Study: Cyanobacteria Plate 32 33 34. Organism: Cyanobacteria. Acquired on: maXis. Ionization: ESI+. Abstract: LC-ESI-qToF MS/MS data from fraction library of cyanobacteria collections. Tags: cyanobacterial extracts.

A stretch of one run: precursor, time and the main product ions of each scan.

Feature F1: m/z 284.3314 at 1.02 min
ms2:
  284.332: 100
  134.980: 7
  216.027: 6
  111.117: 5
  201.185: 4
  243.018: 4
  187.173: 3
  225.012: 3
  177.066: 3

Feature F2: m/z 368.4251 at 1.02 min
ms2:
  368.425: 100
  268.263: 13
  139.009: 5
  341.237: 5
  292.991: 4
  250.938: 4
  293.160: 3
  133.099: 3
  324.324: 3
  336.219: 3
  311.010: 3
  214.917: 2
  165.080: 2
  232.935: 2

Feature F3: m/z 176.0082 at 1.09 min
ms2:
  116.006: 100
  146.006: 74
  137.001: 25
  125.011: 25
  107.000: 21
  147.005: 18
  97.993: 15
  107.996: 9
  117.005: 9
  108.996: 7
  126.009: 6
  138.001: 5
  89.976: 5
  158.010: 4

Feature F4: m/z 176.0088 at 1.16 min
ms2:
  116.005: 100
  146.007: 98
  137.001: 43
  97.993: 39
  107.000: 38
  125.011: 26
  147.004: 16
  101.002: 15
  117.003: 12
  107.997: 9
  118.003: 8
  126.007: 7
  148.005: 7
  148.052: 6

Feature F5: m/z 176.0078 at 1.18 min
ms2:
  116.005: 100
  146.007: 63
  125.010: 39
  106.999: 35
  137.001: 30
  97.992: 22
  117.003: 18
  147.004: 10
  101.001: 7
  118.001: 6

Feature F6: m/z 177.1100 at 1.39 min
ms2:
  116.005: 100
  146.006: 53
  101.004: 35
  137.002: 23
  117.004: 22
  107.000: 21
  125.011: 20
  97.993: 13
  147.004: 12
  107.997: 9
  126.009: 9
  138.000: 5
  124.957: 4

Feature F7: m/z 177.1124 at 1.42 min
ms2:
  116.005: 100
  106.999: 44
  146.006: 29
  97.995: 21
  125.012: 17
  101.002: 12
  137.003: 10
  137.999: 10
  147.004: 9
  140.006: 7
  127.007: 7
  129.007: 6
  126.010: 6
  117.004: 4

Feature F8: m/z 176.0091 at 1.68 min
ms2:
  116.005: 100
  146.008: 55
  106.999: 45
  137.000: 25
  125.010: 20
  97.994: 16
  147.004: 11
  117.004: 10
  126.008: 8
  138.002: 6
  50.020: 6
  101.003: 5
  148.007: 4
  138.994: 4

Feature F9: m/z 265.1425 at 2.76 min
ms2:
  185.115: 100
  186.117: 17
  165.089: 7
  173.085: 6
  263.166: 6
  217.107: 6
  191.106: 6
  182.048: 5
  263.134: 5
  183.055: 5
  159.116: 5
  187.119: 5
  101.061: 5
  187.095: 4

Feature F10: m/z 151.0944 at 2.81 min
ms2:
  105.070: 100
  103.053: 22
  106.072: 11
  105.032: 5
  102.053: 5
  104.056: 4
  90.017: 4

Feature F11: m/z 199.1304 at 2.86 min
ms2:
  199.131: 100
  179.106: 18
  133.099: 12
  135.117: 11
  197.121: 7
  105.070: 7
  171.095: 7
  113.061: 6
  180.113: 6
  155.107: 5

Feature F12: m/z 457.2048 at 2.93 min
ms2:
  457.205: 100
  241.104: 9
  155.067: 8
  111.043: 6
  437.184: 5
  397.236: 5
  153.072: 5
  262.089: 5
  228.198: 5
  109.099: 5
  281.124: 4
  159.080: 4
  121.104: 4
  149.098: 4

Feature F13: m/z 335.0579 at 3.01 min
ms2:
  335.058: 100
  333.059: 76
  277.988: 56
  275.990: 49
  292.002: 23
  276.989: 15
  290.004: 14
  278.989: 11
  274.980: 7
  291.004: 7
  293.006: 4
  305.010: 4
  303.012: 4
  197.070: 4

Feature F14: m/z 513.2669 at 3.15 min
ms2:
  513.268: 100
  123.083: 13
  510.297: 7
  261.143: 7
  131.087: 7
  441.207: 6
  511.262: 6
  133.096: 5
  249.126: 5
  375.177: 5
  319.196: 5
  187.116: 5
  463.298: 5

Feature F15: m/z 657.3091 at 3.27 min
ms2:
  657.309: 100
  440.194: 11
  441.217: 10
  439.192: 9
  467.225: 9
  414.188: 8
  319.156: 7
  149.095: 7
  413.180: 7
  442.222: 6
  163.079: 6
  315.154: 5
  249.144: 5
  145.101: 5

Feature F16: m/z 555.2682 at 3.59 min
ms2:
  555.267: 100
  164.106: 14
  310.140: 12
  440.221: 9
  121.064: 8
  335.161: 8
  439.220: 7
  260.163: 7
  319.163: 5
  296.173: 5
  97.065: 4
  150.052: 4
  165.099: 4
  197.135: 4

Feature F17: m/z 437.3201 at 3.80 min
ms2:
  437.320: 100
  405.291: 77
  183.186: 47
  253.228: 45
  406.297: 19
  166.158: 16
  119.085: 14
  224.147: 12
  254.228: 11
  184.192: 11
  192.085: 10
  194.106: 9
  153.073: 9
  335.251: 9

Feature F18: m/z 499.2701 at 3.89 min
ms2:
  499.269: 100
  497.297: 6
  207.112: 4
  305.131: 4
  137.103: 4
  219.113: 3

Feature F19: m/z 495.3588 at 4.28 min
ms2:
  495.362: 100
  267.244: 28
  197.201: 17
  463.334: 15
  393.294: 14
  464.338: 9
  268.245: 7
  394.300: 7
  111.027: 6
  229.126: 5
  197.103: 5
  307.225: 4
  285.158: 4
  198.200: 3

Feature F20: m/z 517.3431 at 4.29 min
ms2:
  517.343: 100
  289.225: 11
  290.228: 5
  515.367: 2
  275.129: 2

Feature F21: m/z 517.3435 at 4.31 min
ms2:
  517.344: 100
  289.225: 14
  387.124: 2
  290.230: 2
  487.327: 2
  487.348: 2
  515.299: 2
  291.227: 1
  488.337: 1
  403.248: 1

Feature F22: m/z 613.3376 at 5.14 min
ms2:
  613.339: 100
  499.274: 5
  555.327: 4
  383.201: 4

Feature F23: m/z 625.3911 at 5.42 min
ms2:
  625.393: 100
  622.028: 26
  623.035: 9
  558.016: 8
  621.445: 6
  623.422: 6
  622.443: 4
  314.184: 4
  171.111: 4
  134.094: 4

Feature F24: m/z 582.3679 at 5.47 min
ms2:
  582.368: 100
  566.426: 55
  227.175: 53
  567.431: 18
  199.178: 16
  453.339: 15
  340.257: 14
  215.086: 11
  454.346: 10
  243.120: 8
  538.436: 8
  365.133: 8
  365.296: 7

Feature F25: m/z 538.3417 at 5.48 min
ms2:
  538.343: 100
  171.062: 9
  107.087: 8
  287.150: 6
  241.089: 6
  155.067: 5
  465.246: 4
  535.396: 4
  188.061: 4
  140.085: 4
  199.095: 3
  243.114: 3

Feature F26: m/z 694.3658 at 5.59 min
ms2:
  694.367: 100
  361.234: 42
  227.127: 31
  356.279: 28
  164.106: 24
  165.090: 13
  288.158: 10
  439.223: 9
  417.249: 8
  296.175: 7
  260.166: 7
  357.280: 6
  321.184: 6
  568.302: 5

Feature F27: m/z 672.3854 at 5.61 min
ms2:
  288.159: 100
  546.317: 61
  112.075: 29
  361.236: 29
  164.108: 29
  289.162: 23
  417.234: 22
  256.153: 20
  127.075: 18
  543.307: 13
  547.322: 12
  130.084: 12
  224.131: 11
  165.110: 10

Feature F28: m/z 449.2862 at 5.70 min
ms2:
  449.287: 100
  394.333: 8
  395.335: 8
  313.207: 6
  331.215: 5
  199.091: 5
  159.120: 5
  332.214: 5
  372.264: 4
  377.191: 4
  156.074: 4

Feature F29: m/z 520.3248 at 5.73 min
ms2:
  520.324: 100
  460.302: 12
  461.309: 7
  358.276: 4
  157.087: 4
  386.281: 4
  156.101: 4
  125.057: 3
  135.083: 3
  442.294: 3
  386.254: 2

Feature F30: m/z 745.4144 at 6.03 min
ms2:
  745.413: 100
  632.330: 51
  633.331: 20
  535.277: 9
  634.341: 7
  274.144: 6
  579.560: 6
  359.204: 5
  268.096: 5
  163.111: 5
  387.229: 5
  724.433: 5
  635.341: 4
  536.283: 4

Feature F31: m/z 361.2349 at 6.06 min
ms2:
  361.234: 100
  163.075: 14
  232.072: 7
  318.237: 7

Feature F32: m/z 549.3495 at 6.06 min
ms2:
  549.349: 100
  322.199: 50
  172.133: 14
  449.301: 11
  431.289: 9
  547.339: 8
  323.203: 8
  282.203: 7
  432.285: 5
  173.135: 5
  450.316: 4
  172.095: 4

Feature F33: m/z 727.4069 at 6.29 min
ms2:
  727.405: 100
  595.323: 4
  725.408: 4

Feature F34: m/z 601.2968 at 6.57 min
ms2:
  334.158: 100
  134.097: 85
  335.164: 30
  336.157: 26
  137.095: 16
  135.099: 16
  155.063: 12
  415.253: 7
  362.206: 7
  337.154: 6
  169.104: 6
  306.163: 5
  173.078: 5
  447.235: 5

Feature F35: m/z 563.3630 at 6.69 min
ms2:
  336.215: 100
  322.199: 47
  563.369: 46
  337.219: 40
  445.305: 14
  463.316: 12
  561.395: 11
  296.221: 11
  149.134: 8
  323.204: 8
  172.132: 7
  187.111: 6
  107.963: 6
  93.068: 5

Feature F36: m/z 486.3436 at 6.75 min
ms2:
  486.343: 100
  271.154: 65
  383.280: 27
  121.065: 26
  165.090: 12
  147.081: 11
  133.087: 11
  272.160: 10
  384.281: 7
  273.156: 5
  233.191: 5
  321.238: 5
  93.069: 4
  319.226: 4

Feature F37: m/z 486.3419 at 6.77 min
ms2:
  486.342: 100
  271.154: 61
  121.064: 52
  383.278: 27
  147.080: 14
  165.091: 13
  384.282: 12
  483.327: 10
  319.225: 9
  407.273: 8
  272.155: 7
  277.216: 7
  233.193: 7
  209.113: 6

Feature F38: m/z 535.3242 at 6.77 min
ms2:
  535.322: 100
  213.070: 6
  532.383: 5
  285.137: 5
  197.078: 5
  441.355: 4
  237.223: 4
  518.379: 3

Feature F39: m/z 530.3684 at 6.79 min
ms2:
  530.368: 100
  277.217: 16
  233.190: 12
  401.216: 11
  147.080: 7
  121.065: 6
  513.339: 5
  209.116: 5
  263.148: 5
  165.091: 4
  149.098: 4
  219.123: 4
  163.118: 4
  133.086: 3

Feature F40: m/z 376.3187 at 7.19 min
ms2:
  376.319: 100
  195.122: 36
  133.086: 17
  177.113: 9
  151.103: 4
  301.135: 4

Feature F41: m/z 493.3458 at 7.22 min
ms2:
  461.319: 100
  462.323: 32
  391.278: 17
  290.194: 11
  321.237: 11
  491.294: 11
  322.237: 10
  463.317: 10
  493.340: 8
  392.279: 7
  358.285: 6
  164.056: 5

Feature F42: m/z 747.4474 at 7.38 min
ms2:
  611.324: 100
  679.380: 36
  612.325: 32
  480.229: 19
  282.127: 15
  383.173: 14
  680.383: 13
  613.323: 12
  171.112: 9
  199.107: 9
  374.306: 8
  470.246: 8
  498.237: 7
  539.298: 7

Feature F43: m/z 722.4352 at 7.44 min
ms2:
  722.434: 100
  355.281: 14
  374.305: 11
  142.158: 7
  250.085: 6
  375.301: 6
  352.322: 5
  522.299: 5
  705.391: 5
  209.115: 4

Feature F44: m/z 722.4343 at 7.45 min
ms2:
  722.434: 100
  374.305: 16
  355.285: 11
  352.320: 9
  109.098: 8
  522.289: 8
  720.531: 8
  181.159: 6
  258.168: 6
  142.156: 5
  375.303: 5
  372.282: 5
  720.462: 5
  336.322: 5

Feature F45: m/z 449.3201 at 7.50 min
ms2:
  417.294: 100
  347.255: 14
  418.299: 13
  178.070: 10
  161.127: 8
  316.207: 7
  197.201: 7
  336.329: 7
  151.042: 6
  317.218: 6
  419.296: 6
  392.315: 5
  288.181: 5
  447.277: 5

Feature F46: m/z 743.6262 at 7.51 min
ms2:
  374.304: 100
  375.306: 23
  390.298: 11
  392.311: 11
  376.315: 7
  262.175: 5
  393.313: 4

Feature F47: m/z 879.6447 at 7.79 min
ms2:
  451.318: 100
  452.321: 53
  453.324: 17
  879.645: 8
  374.296: 6
  469.324: 5
  239.185: 5

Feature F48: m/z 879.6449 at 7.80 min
ms2:
  451.318: 100
  452.321: 21
  453.321: 6
  879.644: 5
  374.301: 4
  413.349: 4
  439.348: 4
  376.299: 4
  411.319: 4

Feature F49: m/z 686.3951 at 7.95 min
ms2:
  686.398: 100
  374.301: 20
  376.319: 11
  591.319: 10
  149.060: 9
  683.445: 9

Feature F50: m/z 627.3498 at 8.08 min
ms2:
  627.350: 100
  624.403: 7
  327.227: 6
  475.296: 6
  321.240: 5
  179.109: 4
  173.020: 3
  259.237: 3
  625.263: 3
  345.237: 3
  305.255: 3
  289.102: 2
  259.272: 2
  217.047: 2

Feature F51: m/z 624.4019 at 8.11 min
ms2:
  622.397: 100
  622.029: 33
  135.079: 19
  175.097: 17
  624.404: 13
  161.100: 12
  179.106: 9
  233.191: 9
  285.167: 7
  245.194: 7
  540.004: 6
  265.142: 6
  261.224: 5
  621.400: 5

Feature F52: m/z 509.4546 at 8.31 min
ms2:
  509.454: 100
  465.327: 12
  169.102: 8
  397.167: 8
  467.357: 6

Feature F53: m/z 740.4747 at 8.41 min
ms2:
  740.476: 100
  681.491: 57
  682.493: 28
  651.480: 10
  155.104: 8
  123.080: 7
  652.486: 6
  666.284: 5
  683.495: 5

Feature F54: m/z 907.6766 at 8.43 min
ms2:
  465.335: 100
  466.337: 31
  483.344: 15
  907.665: 10
  467.343: 9
  135.082: 6
  468.350: 5
  903.552: 5

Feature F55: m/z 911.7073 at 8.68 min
ms2:
  467.349: 100
  468.355: 32
  911.712: 16
  465.331: 10
  909.681: 9
  908.624: 6
  469.359: 6
  909.604: 6
  485.356: 5
  466.331: 5
  427.361: 4
  155.109: 4
  909.518: 4

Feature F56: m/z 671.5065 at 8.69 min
ms2:
  671.508: 100
  669.431: 4
  119.085: 2

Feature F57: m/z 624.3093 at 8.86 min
ms2:
  622.301: 100
  563.290: 79
  622.028: 40
  476.242: 22
  564.294: 22
  534.251: 13
  548.261: 10
  477.249: 9
  622.428: 9
  565.304: 9
  624.305: 9
  540.003: 8
  462.224: 8
  549.268: 7

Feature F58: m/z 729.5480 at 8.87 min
ms2:
  729.548: 100
  142.077: 3
  301.210: 3
  163.117: 2
  183.117: 2

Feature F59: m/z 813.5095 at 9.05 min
ms2:
  813.512: 100
  259.171: 22
  260.170: 17
  217.155: 7
  810.559: 7
  261.175: 7
  387.200: 6
  332.194: 5
  310.309: 5
  403.250: 5

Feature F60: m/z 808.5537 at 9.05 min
ms2:
  259.169: 100
  808.558: 39
  260.171: 29
  203.106: 10
  217.160: 6
  161.097: 5
  261.176: 4
  303.198: 4

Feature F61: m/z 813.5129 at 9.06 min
ms2:
  813.513: 100
  259.169: 19
  260.171: 13
  809.564: 8
  810.568: 6
  217.154: 5
  387.197: 5
  257.138: 4
  203.103: 3
  318.174: 3
  299.194: 3
  261.175: 3
  303.193: 3
  255.123: 3

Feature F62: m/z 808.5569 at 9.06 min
ms2:
  259.170: 100
  808.557: 49
  260.172: 23
  217.161: 13
  303.194: 9
  203.107: 7
  204.113: 6
  161.103: 3
  185.099: 3
  277.219: 3
  304.200: 3

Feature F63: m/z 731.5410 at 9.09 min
ms2:
  200.165: 100
  731.539: 24
  714.511: 16
  715.522: 11
  201.167: 10
  729.547: 10
  156.137: 9
  144.101: 4
  716.517: 4
  202.167: 3
  714.389: 3
  244.193: 3
  157.141: 3

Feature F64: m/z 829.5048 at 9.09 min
ms2:
  829.509: 100
  797.520: 23
  796.509: 21
  827.490: 19
  781.484: 15
  259.167: 13
  461.259: 12
  798.515: 10
  754.573: 10
  826.564: 10
  332.194: 10
  260.171: 9
  331.142: 8
  183.068: 8

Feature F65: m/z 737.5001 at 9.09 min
ms2:
  737.500: 100
  200.163: 17

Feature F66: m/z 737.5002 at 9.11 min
ms2:
  737.498: 100
  735.567: 6
  156.139: 5
  200.161: 5
  201.170: 4

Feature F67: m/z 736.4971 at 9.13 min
ms2:
  736.498: 100
  201.169: 20
  200.165: 18
  732.540: 5
  137.096: 5
  733.436: 4
  733.552: 4
  202.170: 4

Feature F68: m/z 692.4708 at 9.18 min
ms2:
  692.471: 100
  200.163: 11
  672.495: 8
  201.167: 6

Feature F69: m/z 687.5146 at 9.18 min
ms2:
  200.163: 100
  670.485: 18
  687.520: 10
  201.167: 8
  671.496: 5
  156.137: 4
  391.122: 4
  685.456: 4
  432.215: 3

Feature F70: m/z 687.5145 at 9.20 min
ms2:
  200.165: 100
  687.515: 23
  201.168: 13
  671.486: 10
  670.490: 10
  156.136: 9
  144.097: 5
  200.200: 5
  207.111: 4

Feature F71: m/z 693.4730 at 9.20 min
ms2:
  693.472: 100
  385.236: 9

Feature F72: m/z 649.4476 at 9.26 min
ms2:
  649.449: 100
  475.308: 6
  414.245: 3
  647.456: 3
  536.294: 2

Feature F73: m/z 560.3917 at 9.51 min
ms2:
  560.391: 100
  448.271: 5
  222.143: 4

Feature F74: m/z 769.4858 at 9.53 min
ms2:
  769.486: 100
  233.154: 16
  234.158: 7
  766.542: 6
  765.528: 5
  277.179: 5
  235.158: 2

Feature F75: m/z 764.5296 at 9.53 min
ms2:
  233.154: 100
  764.531: 34
  234.156: 21
  277.181: 17
  762.492: 4
  279.190: 3

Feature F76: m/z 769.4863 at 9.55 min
ms2:
  769.485: 100
  233.153: 21
  766.533: 11
  234.158: 11
  277.179: 7
  233.188: 6
  765.534: 5
  278.181: 4
  109.109: 3
  767.540: 3

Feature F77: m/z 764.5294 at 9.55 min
ms2:
  233.154: 100
  764.530: 50
  277.181: 15
  234.158: 10
  278.180: 5
  235.160: 5

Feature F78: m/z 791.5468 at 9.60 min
ms2:
  216.143: 100
  217.145: 24
  791.546: 15
  218.139: 9
  233.194: 3

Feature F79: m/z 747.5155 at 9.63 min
ms2:
  216.142: 100
  217.145: 15
  747.514: 10
  160.081: 4
  218.139: 3

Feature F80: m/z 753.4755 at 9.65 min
ms2:
  753.477: 100
  563.354: 54
  537.341: 47
  216.143: 27
  218.140: 26
  564.356: 21
  538.341: 21
  217.147: 15
  539.343: 11
  692.464: 6
  243.127: 6
  751.698: 6
  749.536: 6
  751.520: 4

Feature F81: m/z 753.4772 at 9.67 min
ms2:
  753.476: 100
  537.339: 29
  563.356: 27
  218.137: 19
  564.360: 17
  217.145: 16
  216.141: 13
  538.339: 10
  565.357: 7
  749.525: 5
  539.340: 4
  751.572: 4
  751.480: 3
  219.139: 3

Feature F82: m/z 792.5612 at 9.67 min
ms2:
  219.174: 100
  792.563: 72
  249.147: 44
  305.210: 25
  163.113: 22
  220.177: 16
  193.085: 15
  250.148: 15
  216.140: 13
  233.189: 12
  277.216: 10
  790.476: 9
  231.132: 8
  306.213: 7

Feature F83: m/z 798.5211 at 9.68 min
ms2:
  798.522: 100
  184.887: 10
  220.176: 8
  794.550: 7
  219.173: 6
  795.491: 6

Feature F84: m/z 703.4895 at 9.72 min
ms2:
  216.141: 100
  217.145: 20
  703.484: 8
  160.077: 7
  218.135: 6
  339.189: 5
  701.432: 5
  216.196: 5
  357.221: 5
  157.103: 4

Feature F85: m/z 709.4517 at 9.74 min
ms2:
  709.451: 100
  519.328: 46
  493.313: 39
  218.140: 29
  494.314: 17
  216.139: 17
  520.332: 16
  219.142: 10
  121.099: 9
  707.518: 7
  705.485: 6
  319.147: 6

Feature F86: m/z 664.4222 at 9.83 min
ms2:
  664.422: 100
  449.286: 53
  475.303: 34
  450.293: 24
  216.141: 21
  218.138: 15
  217.144: 14
  476.306: 13
  662.460: 11
  219.143: 10
  662.442: 8
  161.083: 5

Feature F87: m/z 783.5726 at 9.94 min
ms2:
  393.298: 100
  413.266: 43
  394.300: 24
  414.270: 17
  395.306: 5
  301.141: 4

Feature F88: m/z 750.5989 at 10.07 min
ms2:
  413.266: 100
  414.270: 31
  301.139: 11
  415.274: 9
  216.142: 6
  748.550: 4
  360.324: 4

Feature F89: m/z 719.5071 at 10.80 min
ms2:
  719.507: 100
  715.579: 11
  717.570: 8
  716.562: 6
  227.201: 6
  293.205: 4

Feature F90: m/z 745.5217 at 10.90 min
ms2:
  745.521: 100
  742.579: 13
  253.209: 12
  743.536: 10
  254.220: 9
  741.582: 8
  299.146: 4

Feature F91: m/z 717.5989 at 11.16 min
ms2:
  717.599: 100
  715.579: 14
  488.444: 7
  491.294: 6
  172.100: 6
  477.351: 5
